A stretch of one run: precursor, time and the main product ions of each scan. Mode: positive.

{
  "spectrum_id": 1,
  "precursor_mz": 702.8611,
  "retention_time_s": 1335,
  "mzs": [90.9768, 91.1076, 123.0416, 133.0877, 156.9549, 158.9634, 162.1293, 174.9622, 208.1105, 224.9442, 226.9520, 228.9570, 292.9316, 294.9402, 360.9193, 362.9264, 442.9936, 700.6783],
  "intensities": [72, 4, 4, 5, 15, 24, 5, 5, 5, 7, 100, 7, 4, 9, 5, 11, 4, 5]
}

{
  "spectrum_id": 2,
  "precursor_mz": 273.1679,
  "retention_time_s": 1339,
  "mzs": [98.9197, 120.0439, 122.0053, 130.0643, 135.0022, 135.1176, 136.0080, 144.0832, 145.0500, 159.0695, 172.0753, 174.0572, 187.0339, 197.0801, 198.1281, 215.1250, 273.1689],
  "intensities": [7, 9, 8, 16, 7, 8, 9, 5, 7, 7, 13, 12, 5, 4, 8, 8, 100]
}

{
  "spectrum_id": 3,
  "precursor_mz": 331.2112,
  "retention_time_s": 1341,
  "mzs": [98.9847, 109.1014, 142.1586, 143.9384, 158.0994, 158.1883, 171.1027, 174.1287, 176.9925, 208.1051, 263.1238, 285.1416, 299.1534, 300.1652, 316.1863, 331.2122],
  "intensities": [16, 11, 10, 9, 7, 10, 16, 17, 10, 10, 12, 15, 22, 9, 6, 100]
}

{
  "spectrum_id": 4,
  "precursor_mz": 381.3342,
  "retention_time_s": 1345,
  "mzs": [101.0730, 105.0104, 107.9680, 137.0572, 144.9404, 158.9663, 174.1566, 176.0975, 176.9386, 211.1238, 222.1304, 222.1491, 223.0939, 245.0728, 293.6996, 313.1618, 339.2942, 381.3352],
  "intensities": [10, 11, 12, 8, 9, 15, 8, 8, 7, 7, 11, 8, 7, 11, 8, 6, 8, 100]
}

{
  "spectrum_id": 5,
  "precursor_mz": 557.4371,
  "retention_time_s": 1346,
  "mzs": [80.9478, 82.9426, 89.0567, 90.9766, 158.9646, 212.1062, 216.9229, 218.9267, 226.9521, 234.0965, 253.0883, 305.2091, 314.1946, 359.3508, 470.3831, 555.4020, 555.5663, 557.4372],
  "intensities": [5, 3, 2, 15, 7, 2, 15, 2, 14, 2, 2, 2, 2, 2, 2, 2, 2, 100]
}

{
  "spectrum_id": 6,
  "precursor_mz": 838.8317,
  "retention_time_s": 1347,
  "mzs": [90.9770, 156.9537, 158.9643, 159.9673, 213.1280, 226.9524, 227.9565, 233.1118, 265.1823, 292.9294, 294.9362, 312.0505, 362.9271, 430.9140, 478.0716, 496.9019, 596.0538, 762.3903],
  "intensities": [100, 21, 25, 5, 6, 92, 7, 5, 7, 8, 14, 6, 40, 25, 7, 7, 5, 6]
}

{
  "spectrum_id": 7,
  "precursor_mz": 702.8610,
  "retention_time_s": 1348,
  "mzs": [90.9771, 156.9545, 158.9640, 224.9436, 226.9522, 292.9306, 294.9382, 362.9271, 700.6631],
  "intensities": [69, 7, 13, 6, 100, 7, 8, 11, 6]
}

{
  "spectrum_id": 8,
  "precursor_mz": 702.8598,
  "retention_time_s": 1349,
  "mzs": [59.0607, 90.9767, 156.9559, 158.9635, 226.9521, 227.9537, 292.9262, 362.9251, 700.6720, 700.8254],
  "intensities": [9, 69, 6, 15, 100, 8, 5, 8, 11, 5]
}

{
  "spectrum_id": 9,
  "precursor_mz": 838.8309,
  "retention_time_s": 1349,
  "mzs": [90.9767, 134.1029, 156.9547, 158.9647, 194.1158, 224.9407, 226.9522, 227.9551, 265.9676, 292.9288, 294.9413, 320.9586, 362.9273, 430.9166, 498.9005, 836.6542],
  "intensities": [92, 6, 16, 22, 5, 5, 100, 5, 5, 16, 13, 5, 26, 16, 5, 4]
}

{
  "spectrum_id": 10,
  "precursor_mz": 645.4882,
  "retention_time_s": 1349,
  "mzs": [101.0695, 102.1316, 129.9894, 133.0842, 135.0814, 170.9688, 175.1355, 177.1160, 189.1043, 198.0813, 198.1325, 229.0434, 251.1297, 315.2141, 336.9869, 361.9697, 515.4339, 645.4901],
  "intensities": [4, 3, 3, 6, 4, 2, 3, 2, 3, 2, 3, 3, 3, 3, 3, 2, 3, 100]
}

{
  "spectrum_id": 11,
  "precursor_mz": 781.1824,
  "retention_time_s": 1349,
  "mzs": [75.0431, 101.0696, 147.1127, 158.0974, 158.9646, 184.9872, 197.0786, 200.9518, 207.0336, 223.0630, 226.9535, 240.1712, 357.0648, 447.1169, 604.5570, 747.5349, 779.4786, 781.1816],
  "intensities": [3, 3, 3, 3, 4, 6, 3, 3, 3, 3, 9, 3, 3, 3, 3, 3, 4, 100]
}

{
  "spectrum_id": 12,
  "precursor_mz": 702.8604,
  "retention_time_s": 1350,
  "mzs": [90.9765, 101.0725, 156.9554, 158.9650, 214.1587, 224.9436, 226.9524, 292.9313, 294.9361, 362.9240, 430.9157, 700.6663],
  "intensities": [71, 6, 14, 16, 5, 7, 100, 8, 8, 8, 6, 7]
}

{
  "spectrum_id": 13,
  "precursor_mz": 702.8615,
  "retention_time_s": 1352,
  "mzs": [90.9768, 156.9545, 158.9637, 224.9411, 226.9519, 292.9302, 362.9264],
  "intensities": [39, 12, 11, 4, 100, 8, 4]
}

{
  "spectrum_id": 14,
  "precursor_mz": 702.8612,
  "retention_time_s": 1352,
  "mzs": [90.9766, 158.9644, 224.9449, 226.9511, 292.9303, 362.9305, 700.6678],
  "intensities": [40, 5, 5, 100, 7, 11, 5]
}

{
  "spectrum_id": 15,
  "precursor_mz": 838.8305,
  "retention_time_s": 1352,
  "mzs": [57.0328, 71.0850, 90.9768, 91.9806, 148.1181, 156.9542, 158.9645, 205.0434, 224.9427, 226.9526, 242.9254, 292.9293, 294.9368, 362.9273, 363.9323, 428.9010, 430.9147, 836.5521],
  "intensities": [7, 9, 100, 8, 7, 29, 28, 5, 6, 85, 8, 12, 6, 44, 9, 5, 28, 5]
}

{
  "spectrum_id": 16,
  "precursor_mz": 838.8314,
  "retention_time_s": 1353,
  "mzs": [90.9769, 105.0715, 156.9522, 158.9637, 174.1281, 224.9435, 226.9517, 250.0984, 260.1631, 292.9259, 294.9374, 335.0046, 362.9281, 379.2416, 428.9005, 430.9142, 432.9216, 836.6709],
  "intensities": [100, 4, 10, 8, 8, 6, 81, 4, 4, 9, 8, 5, 38, 5, 6, 16, 4, 4]
}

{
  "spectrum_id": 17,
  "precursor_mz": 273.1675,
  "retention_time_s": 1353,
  "mzs": [130.0644, 134.0807, 159.0677, 160.0688, 172.0796, 173.0796, 186.0564, 273.1665],
  "intensities": [12, 4, 19, 7, 11, 5, 5, 100]
}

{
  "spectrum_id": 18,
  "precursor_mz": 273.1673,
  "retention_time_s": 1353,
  "mzs": [90.0742, 130.0647, 135.9546, 158.0605, 159.0701, 161.0800, 167.0734, 172.0773, 200.0693, 211.1354, 232.0922, 273.1677],
  "intensities": [13, 11, 9, 9, 47, 11, 8, 12, 12, 9, 9, 100]
}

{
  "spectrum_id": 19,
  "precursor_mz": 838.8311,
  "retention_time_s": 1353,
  "mzs": [90.9762, 101.0713, 130.9701, 156.9548, 158.9646, 174.1301, 226.9522, 292.9266, 360.9180, 362.9266, 363.9309, 428.9110, 430.9138, 496.8915, 498.8963, 600.4425, 636.8759, 837.0574],
  "intensities": [100, 7, 7, 18, 30, 5, 80, 8, 6, 25, 6, 6, 30, 6, 6, 5, 5, 5]
}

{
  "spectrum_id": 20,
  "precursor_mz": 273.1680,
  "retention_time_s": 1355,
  "mzs": [97.1015, 120.0432, 130.0638, 133.0994, 158.0582, 159.0679, 172.0795, 173.0771, 185.0727, 201.0894, 273.1692],
  "intensities": [6, 10, 13, 12, 10, 29, 6, 10, 11, 8, 100]
}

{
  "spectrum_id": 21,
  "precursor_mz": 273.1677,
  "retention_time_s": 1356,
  "mzs": [101.0584, 130.0662, 146.0602, 158.0590, 160.0730, 172.0750, 205.0432, 215.9203, 273.1671],
  "intensities": [8, 12, 3, 4, 3, 4, 7, 3, 100]
}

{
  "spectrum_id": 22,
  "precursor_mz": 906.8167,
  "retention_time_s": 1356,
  "mzs": [90.9768, 156.9556, 158.9646, 176.0640, 207.0360, 226.9516, 227.9558, 242.9228, 292.9283, 362.9283, 363.9312, 381.2279, 430.9164, 485.7923, 496.8943, 498.8899, 566.8864, 702.8672],
  "intensities": [100, 23, 43, 7, 6, 55, 5, 6, 18, 27, 7, 10, 20, 5, 8, 5, 8, 5]
}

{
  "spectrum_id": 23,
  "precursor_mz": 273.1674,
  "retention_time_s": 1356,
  "mzs": [68.0135, 80.9442, 90.9762, 113.0933, 120.0458, 124.0867, 130.0661, 133.0538, 140.0487, 146.0635, 159.0672, 172.0742, 173.1276, 229.0003, 231.1428, 254.0273, 259.9309, 273.1668],
  "intensities": [5, 9, 7, 4, 7, 5, 7, 9, 6, 8, 6, 9, 7, 8, 4, 5, 3, 100]
}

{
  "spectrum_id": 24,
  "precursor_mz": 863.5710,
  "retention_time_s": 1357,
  "mzs": [59.0589, 90.9765, 120.0914, 130.9913, 134.1006, 156.9966, 158.9503, 173.1029, 178.9136, 184.9861, 191.0768, 226.9543, 245.2149, 320.9654, 331.1796, 388.9475, 430.9149, 863.5707],
  "intensities": [5, 9, 6, 4, 5, 4, 4, 5, 5, 9, 4, 13, 6, 11, 6, 6, 8, 100]
}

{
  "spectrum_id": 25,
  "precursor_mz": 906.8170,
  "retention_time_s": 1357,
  "mzs": [62.9795, 90.9769, 91.9819, 156.9557, 158.9645, 165.1290, 182.9784, 226.9520, 227.9560, 294.9370, 362.9257, 384.1638, 386.1852, 430.9150, 431.9247, 498.9026, 634.8752, 891.6180],
  "intensities": [5, 92, 6, 19, 41, 7, 5, 100, 8, 15, 26, 8, 6, 19, 7, 20, 13, 6]
}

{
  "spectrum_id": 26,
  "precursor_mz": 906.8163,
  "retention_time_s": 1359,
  "mzs": [90.9771, 133.1008, 140.0527, 156.9547, 158.9634, 176.0643, 177.1616, 197.0832, 224.9431, 226.9524, 292.9285, 294.9397, 360.9152, 362.9241, 430.9142, 446.8834, 566.8785, 866.5782],
  "intensities": [100, 4, 5, 10, 16, 5, 5, 4, 7, 51, 7, 6, 5, 17, 15, 5, 5, 5]
}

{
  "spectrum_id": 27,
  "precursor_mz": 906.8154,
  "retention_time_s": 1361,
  "mzs": [90.9765, 127.0775, 156.9559, 158.9646, 163.1107, 174.1249, 184.1125, 226.9507, 232.0985, 294.9385, 362.9258, 430.9126, 496.8904, 498.9011, 566.8917],
  "intensities": [100, 5, 15, 31, 5, 5, 4, 46, 5, 6, 39, 15, 5, 5, 6]
}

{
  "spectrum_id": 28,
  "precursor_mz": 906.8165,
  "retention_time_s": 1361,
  "mzs": [67.0557, 90.9769, 156.9546, 158.9639, 167.9823, 171.1024, 197.0832, 216.9195, 226.9510, 227.9518, 292.9288, 360.9203, 362.9277, 384.1640, 430.9107, 431.9199, 432.9182, 566.8880],
  "intensities": [6, 100, 13, 28, 6, 6, 10, 5, 51, 6, 11, 7, 16, 7, 16, 6, 5, 6]
}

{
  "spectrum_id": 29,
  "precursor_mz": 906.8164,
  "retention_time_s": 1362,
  "mzs": [57.0680, 71.0862, 83.0502, 90.9767, 156.9545, 158.9502, 158.9650, 174.1309, 226.9515, 292.9312, 294.9404, 308.8997, 313.1696, 362.9261, 428.9058, 430.9150, 634.8751, 872.1085],
  "intensities": [6, 5, 8, 100, 32, 6, 26, 5, 94, 6, 11, 5, 5, 34, 5, 38, 7, 5]
}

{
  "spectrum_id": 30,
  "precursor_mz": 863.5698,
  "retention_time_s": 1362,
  "mzs": [57.0673, 59.0599, 90.9760, 91.9786, 142.9403, 158.9628, 161.1228, 166.1171, 184.9859, 190.0968, 226.9514, 362.9315, 430.9157, 474.9427, 524.9193, 861.5565, 861.6165, 863.5686],
  "intensities": [5, 6, 10, 4, 6, 6, 5, 5, 6, 4, 13, 4, 6, 6, 6, 46, 5, 100]
}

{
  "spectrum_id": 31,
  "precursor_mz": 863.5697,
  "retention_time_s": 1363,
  "mzs": [90.9775, 117.0917, 140.0695, 158.9643, 159.1066, 162.0499, 174.1437, 185.1319, 202.1207, 226.9496, 227.1052, 320.9585, 410.2729, 430.9051, 846.5757, 861.5566, 862.0020, 863.5696],
  "intensities": [10, 3, 3, 7, 3, 4, 4, 3, 4, 12, 3, 4, 4, 3, 4, 51, 4, 100]
}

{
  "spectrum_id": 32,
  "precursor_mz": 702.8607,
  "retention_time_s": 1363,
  "mzs": [90.9771, 156.9524, 158.9637, 162.0505, 224.9401, 226.9519, 294.9399, 362.9270, 700.6697],
  "intensities": [38, 6, 9, 4, 5, 100, 11, 11, 6]
}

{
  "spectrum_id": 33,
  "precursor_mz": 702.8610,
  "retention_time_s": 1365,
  "mzs": [90.9764, 156.9570, 158.9637, 226.9518, 292.9306, 294.9392, 362.9266, 700.8139],
  "intensities": [75, 6, 15, 100, 8, 11, 10, 5]
}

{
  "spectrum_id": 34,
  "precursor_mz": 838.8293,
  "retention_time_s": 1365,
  "mzs": [90.9768, 101.0713, 130.0717, 156.9554, 158.9638, 160.9687, 202.0714, 226.9520, 227.9554, 292.9302, 294.9390, 357.2361, 362.9264, 430.9148, 499.9040, 566.8947, 575.1044, 837.0562],
  "intensities": [100, 10, 6, 8, 19, 6, 6, 84, 10, 11, 7, 7, 36, 25, 6, 7, 5, 12]
}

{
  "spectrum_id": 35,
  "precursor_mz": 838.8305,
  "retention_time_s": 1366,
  "mzs": [90.9765, 156.9522, 158.9635, 162.0510, 163.0546, 174.1286, 224.9425, 226.9523, 227.1149, 227.9555, 292.9313, 294.9385, 362.9286, 364.9325, 430.9179, 431.9253, 836.5573, 837.0671],
  "intensities": [100, 6, 38, 4, 5, 5, 5, 100, 5, 5, 11, 13, 29, 8, 11, 5, 7, 7]
}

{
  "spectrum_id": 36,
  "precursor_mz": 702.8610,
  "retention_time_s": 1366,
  "mzs": [90.9765, 158.9641, 224.9413, 226.9517, 292.9268, 362.9300],
  "intensities": [48, 12, 4, 100, 7, 5]
}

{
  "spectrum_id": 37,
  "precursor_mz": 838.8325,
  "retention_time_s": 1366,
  "mzs": [90.9768, 101.0710, 132.9852, 158.0984, 158.9636, 224.9419, 226.9523, 294.9395, 362.9257, 428.9037, 430.9133, 819.5272],
  "intensities": [100, 7, 4, 4, 26, 7, 60, 8, 39, 5, 21, 5]
}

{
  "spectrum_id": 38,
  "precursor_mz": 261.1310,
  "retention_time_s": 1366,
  "mzs": [86.0965, 93.0564, 104.0502, 118.0651, 119.0740, 141.0713, 146.0611, 147.0611, 147.0693, 147.1189, 175.0608, 188.0713, 194.1156, 243.0695, 261.1298],
  "intensities": [13, 7, 11, 8, 6, 8, 18, 8, 16, 8, 17, 12, 8, 7, 100]
}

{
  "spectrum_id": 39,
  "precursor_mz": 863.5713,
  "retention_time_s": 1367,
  "mzs": [64.9774, 81.0161, 90.9771, 142.9396, 174.1297, 182.9821, 184.9861, 189.1031, 234.1956, 242.0519, 320.9610, 324.1975, 362.9316, 430.9122, 655.5079, 739.2603, 861.5567, 863.5700],
  "intensities": [5, 5, 25, 7, 7, 5, 7, 6, 5, 5, 7, 5, 6, 5, 7, 5, 50, 100]
}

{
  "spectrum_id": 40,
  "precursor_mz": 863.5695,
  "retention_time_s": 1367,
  "mzs": [90.9764, 134.0947, 135.0009, 162.9382, 194.1174, 216.9190, 226.9530, 258.9166, 307.1291, 369.1979, 385.1633, 430.9191, 461.3356, 551.4365, 655.5098, 861.5562, 861.7579, 863.5714],
  "intensities": [12, 6, 5, 5, 6, 6, 21, 7, 5, 5, 5, 5, 5, 5, 6, 63, 6, 100]
}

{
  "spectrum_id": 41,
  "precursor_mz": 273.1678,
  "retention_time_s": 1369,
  "mzs": [130.0648, 159.0678, 172.0730, 273.1676],
  "intensities": [18, 23, 5, 100]
}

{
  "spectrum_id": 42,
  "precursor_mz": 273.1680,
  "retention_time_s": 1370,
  "mzs": [80.9479, 115.0401, 128.0386, 159.0671, 162.9909, 170.0604, 172.0747, 174.1298, 181.0901, 187.0368, 219.1416, 273.1677],
  "intensities": [7, 7, 5, 6, 7, 6, 7, 4, 6, 4, 6, 100]
}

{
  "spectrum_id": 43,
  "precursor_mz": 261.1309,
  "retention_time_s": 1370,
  "mzs": [105.0679, 105.0970, 129.0526, 145.0540, 146.0607, 147.0705, 188.0713, 189.0698, 261.1309],
  "intensities": [9, 13, 7, 9, 37, 20, 9, 9, 100]
}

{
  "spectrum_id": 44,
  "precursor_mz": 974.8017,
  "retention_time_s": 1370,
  "mzs": [90.9764, 101.0733, 119.0058, 124.9368, 145.0844, 156.9538, 158.9644, 202.9899, 226.9536, 360.9131, 362.9286, 363.9336, 430.9142, 445.1667, 467.2415, 496.8910, 498.9008, 566.8900],
  "intensities": [100, 6, 6, 5, 6, 10, 36, 5, 34, 5, 19, 9, 29, 6, 5, 5, 18, 6]
}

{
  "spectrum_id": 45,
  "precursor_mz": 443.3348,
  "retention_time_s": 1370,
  "mzs": [55.0544, 62.9817, 72.0812, 130.0627, 134.0973, 160.1127, 172.9254, 191.0647, 211.0031, 216.1748, 241.0463, 246.1293, 248.1467, 302.1889, 387.2588, 398.1862, 441.8134, 443.3338],
  "intensities": [9, 9, 6, 6, 5, 5, 5, 6, 7, 7, 6, 7, 7, 4, 4, 5, 5, 100]
}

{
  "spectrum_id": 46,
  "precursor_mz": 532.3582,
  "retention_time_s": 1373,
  "mzs": [81.0175, 89.0581, 90.9772, 102.1315, 132.0810, 174.1267, 176.0737, 203.0818, 209.1112, 226.9535, 242.9256, 251.0775, 254.0992, 260.1658, 261.0336, 327.1911, 329.0555, 532.3586],
  "intensities": [4, 4, 9, 5, 4, 5, 3, 5, 3, 7, 3, 3, 3, 3, 3, 3, 4, 100]
}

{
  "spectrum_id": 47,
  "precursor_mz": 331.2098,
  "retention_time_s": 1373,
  "mzs": [123.0778, 128.9535, 156.9548, 158.0979, 172.1141, 177.1307, 184.1161, 195.1755, 229.1078, 231.1073, 258.1298, 264.0926, 285.1396, 299.1605, 315.1832, 315.2068, 331.2097],
  "intensities": [7, 5, 4, 10, 7, 9, 5, 6, 6, 6, 5, 3, 9, 5, 7, 7, 100]
}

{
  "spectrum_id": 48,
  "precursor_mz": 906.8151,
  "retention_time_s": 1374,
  "mzs": [82.9460, 90.9769, 91.9788, 106.9528, 156.9546, 158.9637, 215.1459, 224.9442, 226.9520, 228.9605, 292.9322, 294.9403, 362.9271, 428.9033, 430.9149, 496.8880, 702.8635, 904.6462],
  "intensities": [5, 100, 6, 5, 11, 44, 5, 7, 73, 5, 6, 15, 30, 9, 28, 15, 6, 5]
}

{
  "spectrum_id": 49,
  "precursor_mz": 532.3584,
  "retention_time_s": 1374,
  "mzs": [59.0591, 90.9773, 95.0907, 101.0701, 158.9627, 159.0233, 162.1317, 192.0429, 195.1060, 226.9501, 227.1618, 232.1345, 399.2282, 446.2221, 483.3814, 488.3073, 530.4715, 532.3577],
  "intensities": [3, 3, 3, 3, 5, 3, 3, 2, 3, 7, 3, 5, 3, 2, 2, 3, 15, 100]
}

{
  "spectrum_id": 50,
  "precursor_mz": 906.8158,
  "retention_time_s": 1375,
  "mzs": [59.0478, 90.9770, 91.9817, 92.9828, 95.0881, 113.1017, 142.9378, 156.9538, 158.9636, 209.1090, 226.9513, 294.9272, 362.9276, 428.9095, 430.9145, 498.8980, 568.3738, 870.1301],
  "intensities": [6, 100, 6, 8, 10, 5, 5, 36, 29, 7, 82, 7, 39, 6, 23, 15, 6, 5]
}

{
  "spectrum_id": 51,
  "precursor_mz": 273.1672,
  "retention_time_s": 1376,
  "mzs": [93.0567, 105.0434, 125.0821, 131.0692, 136.0074, 151.0780, 156.1391, 159.0681, 160.0785, 180.0798, 188.0734, 204.0319, 214.1633, 273.1688],
  "intensities": [3, 4, 3, 6, 6, 6, 5, 12, 5, 4, 5, 3, 3, 100]
}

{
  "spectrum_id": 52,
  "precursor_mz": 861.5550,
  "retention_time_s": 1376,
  "mzs": [90.9766, 157.1016, 158.9630, 162.9986, 174.1272, 184.9851, 226.9518, 228.9508, 238.1136, 270.9794, 287.1516, 295.1926, 371.2384, 459.4116, 642.3740, 793.4854, 859.0764, 861.5541],
  "intensities": [5, 6, 7, 4, 5, 8, 6, 4, 4, 4, 5, 4, 5, 4, 5, 5, 4, 100]
}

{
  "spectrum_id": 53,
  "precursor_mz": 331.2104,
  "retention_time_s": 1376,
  "mzs": [85.9990, 115.0538, 138.1049, 171.1044, 184.1124, 198.1292, 208.1124, 233.0865, 258.1295, 263.1448, 273.1300, 275.1250, 301.1728, 315.1834, 329.2067, 331.2106],
  "intensities": [7, 8, 4, 14, 6, 4, 4, 8, 8, 5, 6, 6, 4, 5, 3, 100]
}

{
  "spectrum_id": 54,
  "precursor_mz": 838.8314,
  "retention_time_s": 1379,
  "mzs": [90.9768, 156.9546, 158.9652, 162.0516, 226.9525, 294.9399, 362.9262, 363.9316, 430.9143, 498.8986, 566.8876],
  "intensities": [100, 6, 25, 4, 64, 21, 24, 5, 18, 7, 5]
}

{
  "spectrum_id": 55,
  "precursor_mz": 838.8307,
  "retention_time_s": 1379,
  "mzs": [90.9770, 101.0717, 156.9543, 158.9637, 159.9670, 207.0999, 224.9456, 226.9519, 227.9576, 292.9289, 294.9406, 295.1524, 362.9272, 430.9134],
  "intensities": [86, 4, 13, 21, 5, 4, 4, 100, 6, 13, 14, 4, 34, 28]
}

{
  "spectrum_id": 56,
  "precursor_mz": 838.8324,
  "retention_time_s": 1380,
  "mzs": [90.9768, 91.9837, 156.9532, 158.9636, 174.1280, 224.9431, 226.9519, 242.9256, 292.9322, 294.9395, 362.9266, 388.1941, 428.9062, 430.9159],
  "intensities": [100, 5, 10, 36, 8, 6, 79, 4, 6, 7, 30, 5, 6, 23]
}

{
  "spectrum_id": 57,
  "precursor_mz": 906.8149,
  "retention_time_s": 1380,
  "mzs": [90.9765, 102.1267, 143.0848, 156.9534, 158.9646, 162.0486, 226.9520, 294.9370, 298.0229, 324.1731, 362.9297, 428.9088, 430.9142, 498.9042, 526.3248],
  "intensities": [100, 4, 5, 11, 27, 6, 49, 7, 4, 6, 25, 5, 18, 6, 4]
}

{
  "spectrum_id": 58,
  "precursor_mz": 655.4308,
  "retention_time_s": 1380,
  "mzs": [71.0864, 90.9770, 101.0746, 140.0676, 158.9643, 171.0998, 189.0516, 194.1158, 226.9549, 234.1236, 266.1989, 274.9243, 328.0845, 367.2184, 488.8640, 510.3430, 653.6873, 655.4312],
  "intensities": [4, 4, 3, 4, 4, 3, 6, 4, 4, 3, 4, 3, 3, 4, 4, 4, 7, 100]
}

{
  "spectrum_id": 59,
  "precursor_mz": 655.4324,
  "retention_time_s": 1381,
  "mzs": [59.0603, 80.9480, 82.0377, 90.9759, 146.9892, 173.1154, 175.0376, 177.0555, 187.0858, 194.1156, 198.1296, 206.0972, 219.1038, 251.1550, 300.8930, 327.1448, 627.3684, 655.4312],
  "intensities": [5, 3, 3, 5, 4, 3, 3, 4, 4, 3, 3, 4, 3, 3, 4, 3, 3, 100]
}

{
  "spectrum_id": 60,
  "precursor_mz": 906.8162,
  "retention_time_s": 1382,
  "mzs": [69.0689, 90.9768, 121.1015, 156.9538, 157.1024, 158.9645, 226.9532, 294.9361, 313.0424, 361.1716, 362.9267, 363.9304, 430.9121, 498.9138],
  "intensities": [5, 100, 4, 27, 7, 28, 58, 8, 5, 6, 28, 5, 24, 5]
}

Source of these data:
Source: Pseudomonas aeruginosa
MS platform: timsTOF Pro
Medium: LB medium
Method: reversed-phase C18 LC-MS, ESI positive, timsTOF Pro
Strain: isolate F2059
Material: bacterial cell pellet
Time: grown to OD600 about 2
Extract: methanol
Project: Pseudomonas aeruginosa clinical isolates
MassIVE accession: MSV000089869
